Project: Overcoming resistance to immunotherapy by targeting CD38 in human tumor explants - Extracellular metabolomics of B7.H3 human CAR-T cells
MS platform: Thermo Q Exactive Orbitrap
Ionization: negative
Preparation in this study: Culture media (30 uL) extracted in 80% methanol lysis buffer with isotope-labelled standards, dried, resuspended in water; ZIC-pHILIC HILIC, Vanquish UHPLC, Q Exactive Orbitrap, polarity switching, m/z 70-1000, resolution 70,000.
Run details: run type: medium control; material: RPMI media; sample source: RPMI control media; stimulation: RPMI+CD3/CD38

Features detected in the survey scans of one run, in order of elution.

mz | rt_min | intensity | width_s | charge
393.102 | 7.98 | 4.1e5 | 18 | -
176.020 | 7.98 | 3.7e5 | 6 | -
335.078 | 7.98 | 3.7e5 | 23 | -
100.040 | 7.98 | 3.7e5 | 16 | -
657.151 | 7.98 | 3.6e5 | 12 | -
546.170 | 7.98 | 3.3e5 | 14 | -
444.085 | 7.98 | 3.2e5 | 17 | -
116.928 | 7.98 | 3.1e5 | 31 | -
72.993 | 7.98 | 2.9e5 | 31 | -
282.033 | 8.00 | 2.3e6 | 21 | -
378.072 | 8.00 | 1.7e6 | 22 | -
149.045 | 8.00 | 1.5e6 | 14 | -
277.073 | 8.00 | 1.5e6 | 16 | 1
153.016 | 8.00 | 1.3e6 | 17 | -
463.092 | 8.00 | 1.2e6 | 16 | 1
470.082 | 8.00 | 1.1e6 | 17 | -
393.083 | 8.00 | 8.4e5 | 20 | -
381.085 | 8.00 | 8.1e5 | 16 | -
187.041 | 8.00 | 6.2e5 | 18 | -
231.062 | 8.00 | 6.1e5 | 39 | -
359.119 | 8.00 | 5.0e5 | 9 | -
371.083 | 8.00 | 5.0e5 | 20 | -
580.130 | 8.00 | 4.8e5 | 15 | 1
349.093 | 8.00 | 4.8e5 | 21 | -
91.022 | 8.00 | 4.5e5 | 69 | -
336.098 | 8.00 | 4.3e5 | 13 | -
288.052 | 8.00 | 4.0e5 | 23 | -
148.991 | 8.00 | 3.9e5 | 17 | -
380.088 | 8.00 | 3.9e5 | 16 | -
348.062 | 8.00 | 3.6e5 | 25 | -
324.065 | 8.00 | 3.5e5 | 28 | -
163.112 | 8.00 | 3.5e5 | 73 | -
422.111 | 8.00 | 3.3e5 | 17 | -
284.039 | 8.00 | 3.2e5 | 18 | -
757.203 | 8.00 | 3.1e5 | 10 | -
375.091 | 8.00 | 3.0e5 | 15 | -
462.095 | 8.00 | 2.7e5 | 14 | -
272.088 | 8.00 | 2.4e5 | 23 | -
471.078 | 8.02 | 2.1e6 | 18 | 1
131.035 | 8.02 | 1.6e6 | 17 | -
445.082 | 8.02 | 1.5e6 | 17 | 1
293.051 | 8.02 | 1.5e6 | 28 | -
547.167 | 8.02 | 1.5e6 | 12 | 1
85.029 | 8.02 | 1.4e6 | 20 | -
218.030 | 8.02 | 1.4e6 | 40 | -
262.056 | 8.02 | 1.2e6 | 23 | -
205.052 | 8.02 | 1.1e6 | 21 | -
141.019 | 8.02 | 9.2e5 | 9 | -
553.160 | 8.02 | 5.7e5 | 14 | -
411.094 | 8.02 | 5.5e5 | 21 | -
95.014 | 8.02 | 5.5e5 | 14 | -
242.051 | 8.02 | 4.9e5 | 18 | -
91.778 | 8.02 | 4.8e5 | 15 | -
481.100 | 8.02 | 4.7e5 | 21 | -
353.155 | 8.02 | 4.6e5 | 8 | -
395.099 | 8.02 | 4.6e5 | 18 | -
495.105 | 8.02 | 4.5e5 | 16 | -
447.094 | 8.02 | 4.4e5 | 22 | -
580.258 | 8.02 | 4.3e5 | 58 | -
88.004 | 8.02 | 4.3e5 | 29 | -
616.086 | 8.02 | 4.2e5 | 25 | -
362.089 | 8.02 | 3.8e5 | 22 | -
306.087 | 8.02 | 3.4e5 | 20 | -
276.077 | 8.02 | 3.2e5 | 16 | -
169.098 | 8.02 | 3.1e5 | 22 | -
122.024 | 8.02 | 3.0e5 | 35 | -
269.087 | 8.02 | 2.5e5 | 12 | -
437.110 | 8.02 | 2.5e5 | 17 | -
253.092 | 8.02 | 2.4e5 | 8 | -
232.046 | 8.02 | 2.3e5 | 13 | -
87.045 | 8.02 | 2.2e5 | 45 | -
367.124 | 8.03 | 1.4e6 | 13 | -
511.110 | 8.03 | 9.5e5 | 14 | 1
278.981 | 8.03 | 7.3e5 | 14 | -
308.098 | 8.03 | 7.2e5 | 22 | -
189.051 | 8.03 | 5.9e5 | 26 | -
510.129 | 8.03 | 5.3e5 | 12 | -
172.025 | 8.03 | 4.6e5 | 28 | -
365.089 | 8.03 | 3.9e5 | 21 | -
427.072 | 8.03 | 2.9e5 | 14 | -
223.045 | 8.03 | 2.3e5 | 17 | -
209.030 | 8.03 | 2.2e5 | 37 | -
352.105 | 8.05 | 2.2e6 | 13 | -
125.024 | 8.05 | 1.5e6 | 26 | -
96.977 | 8.05 | 8.4e5 | 77 | -
511.127 | 8.05 | 5.0e5 | 12 | -
170.985 | 8.05 | 4.1e5 | 13 | -
659.129 | 8.05 | 3.4e5 | 17 | -
203.019 | 8.05 | 3.1e5 | 15 | -
366.914 | 8.05 | 2.6e5 | 8 | -
633.133 | 8.05 | 2.6e5 | 15 | -
405.066 | 8.05 | 2.5e5 | 25 | -
367.069 | 8.07 | 1.7e6 | 18 | 1
351.109 | 8.07 | 6.5e5 | 13 | -
277.085 | 8.07 | 6.0e5 | 10 | -
164.056 | 8.07 | 4.1e5 | 14 | -
86.024 | 8.07 | 4.0e5 | 35 | -
294.054 | 8.07 | 2.8e5 | 16 | -
139.015 | 8.07 | 2.5e5 | 25 | -
492.103 | 8.09 | 1.7e6 | 21 | -
379.088 | 8.09 | 6.3e5 | 22 | -
97.029 | 8.09 | 4.7e5 | 25 | -
192.039 | 8.09 | 3.8e5 | 21 | -
183.029 | 8.09 | 3.7e5 | 30 | -
315.092 | 8.09 | 3.2e5 | 14 | -
404.063 | 8.09 | 3.1e5 | 18 | -
409.079 | 8.09 | 3.1e5 | 21 | -
99.045 | 8.09 | 3.1e5 | 28 | -
174.096 | 8.09 | 2.7e5 | 15 | -
359.042 | 8.11 | 1.5e6 | 12 | 1
494.103 | 8.11 | 1.2e6 | 21 | -
450.104 | 8.11 | 8.2e5 | 14 | -
170.045 | 8.11 | 8.1e5 | 17 | -
351.056 | 8.11 | 6.5e5 | 14 | -
496.146 | 8.11 | 5.1e5 | 9 | -
327.047 | 8.11 | 3.7e5 | 10 | -
358.046 | 8.11 | 3.5e5 | 12 | -
112.040 | 8.11 | 3.4e5 | 76 | -
353.108 | 8.11 | 3.0e5 | 12 | -
308.079 | 8.11 | 2.6e5 | 15 | -
550.056 | 8.11 | 2.5e5 | 21 | -
597.074 | 8.11 | 2.4e5 | 15 | -
102.056 | 8.13 | 1.6e6 | 14 | -
349.058 | 8.13 | 1.3e6 | 25 | -
406.079 | 8.13 | 1.0e6 | 23 | -
127.999 | 8.13 | 9.9e5 | 44 | -
360.062 | 8.13 | 6.9e5 | 13 | -
548.058 | 8.13 | 5.2e5 | 22 | -
499.141 | 8.13 | 4.7e5 | 12 | -
295.079 | 8.13 | 4.1e5 | 12 | -
110.024 | 8.13 | 3.4e5 | 56 | -
389.086 | 8.13 | 3.3e5 | 14 | -
273.024 | 8.13 | 3.1e5 | 24 | -
539.122 | 8.15 | 5.0e5 | 9 | -
319.067 | 8.15 | 4.4e5 | 26 | -
321.062 | 8.15 | 4.2e5 | 18 | -
146.082 | 8.15 | 3.2e5 | 18 | -
204.056 | 8.15 | 2.7e5 | 24 | -
305.000 | 8.15 | 2.5e5 | 26 | -
344.101 | 8.17 | 2.6e5 | 12 | -
403.060 | 8.19 | 1.5e6 | 30 | -
372.970 | 8.19 | 3.2e5 | 12 | -
538.125 | 8.19 | 2.6e5 | 7 | -
454.051 | 8.19 | 2.5e5 | 6 | -
330.051 | 8.21 | 8.6e5 | 22 | -
478.136 | 8.21 | 7.1e5 | 9 | -
365.035 | 8.21 | 7.1e5 | 14 | -
343.088 | 8.21 | 7.0e5 | 12 | -
309.021 | 8.21 | 5.5e5 | 14 | -
336.074 | 8.21 | 4.3e5 | 9 | -
455.047 | 8.21 | 4.2e5 | 7 | -
447.061 | 8.21 | 4.2e5 | 8 | -
190.072 | 8.21 | 3.9e5 | 12 | -
375.056 | 8.21 | 2.9e5 | 29 | -
327.014 | 8.21 | 2.5e5 | 13 | -
294.009 | 8.21 | 2.4e5 | 13 | -
477.140 | 8.21 | 2.3e5 | 7 | -
88.988 | 8.21 | 2.3e5 | 39 | -
409.024 | 8.23 | 1.9e6 | 14 | 1
243.050 | 8.23 | 1.5e6 | 30 | 1
362.986 | 8.23 | 1.0e6 | 9 | -
326.090 | 8.23 | 5.6e5 | 9 | -
408.028 | 8.23 | 5.5e5 | 14 | -
219.175 | 8.23 | 5.2e5 | 77 | -
487.002 | 8.23 | 5.0e5 | 10 | -
116.983 | 8.23 | 4.9e5 | 18 | -
172.001 | 8.23 | 4.9e5 | 21 | -
417.010 | 8.23 | 3.9e5 | 13 | -
482.115 | 8.23 | 3.8e5 | 10 | -
533.023 | 8.23 | 3.5e5 | 7 | -
204.998 | 8.23 | 3.0e5 | 18 | -
269.046 | 8.23 | 2.9e5 | 21 | -
416.014 | 8.23 | 2.6e5 | 9 | -
225.040 | 8.23 | 2.5e5 | 30 | -
91.040 | 8.23 | 2.2e5 | 71 | -
362.053 | 8.25 | 1.2e6 | 8 | 1
344.975 | 8.25 | 9.2e5 | 8 | -
232.924 | 8.25 | 7.0e5 | 6 | -
198.954 | 8.25 | 5.0e5 | 20 | -
433.079 | 8.25 | 3.7e5 | 17 | -
247.093 | 8.25 | 3.7e5 | 12 | -
132.030 | 8.25 | 3.2e5 | 28 | -
361.990 | 8.25 | 3.0e5 | 7 | -
216.051 | 8.25 | 2.5e5 | 41 | -
364.039 | 8.25 | 2.4e5 | 18 | -
343.979 | 8.25 | 2.4e5 | 7 | -
345.026 | 8.27 | 1.0e6 | 17 | 1
368.124 | 8.27 | 6.9e5 | 9 | -
462.105 | 8.27 | 6.6e5 | 9 | -
389.072 | 8.27 | 4.5e5 | 31 | -
334.057 | 8.27 | 3.9e5 | 31 | -
173.081 | 8.27 | 3.3e5 | 10 | -
370.061 | 8.28 | 6.2e5 | 12 | -
200.067 | 8.28 | 6.1e5 | 10 | -
166.034 | 8.28 | 4.2e5 | 13 | -
165.019 | 8.28 | 4.2e5 | 24 | -
372.114 | 8.28 | 3.3e5 | 9 | -
97.004 | 8.28 | 2.8e5 | 12 | -
170.052 | 8.28 | 2.7e5 | 9 | -
200.056 | 8.30 | 2.3e6 | 14 | 1
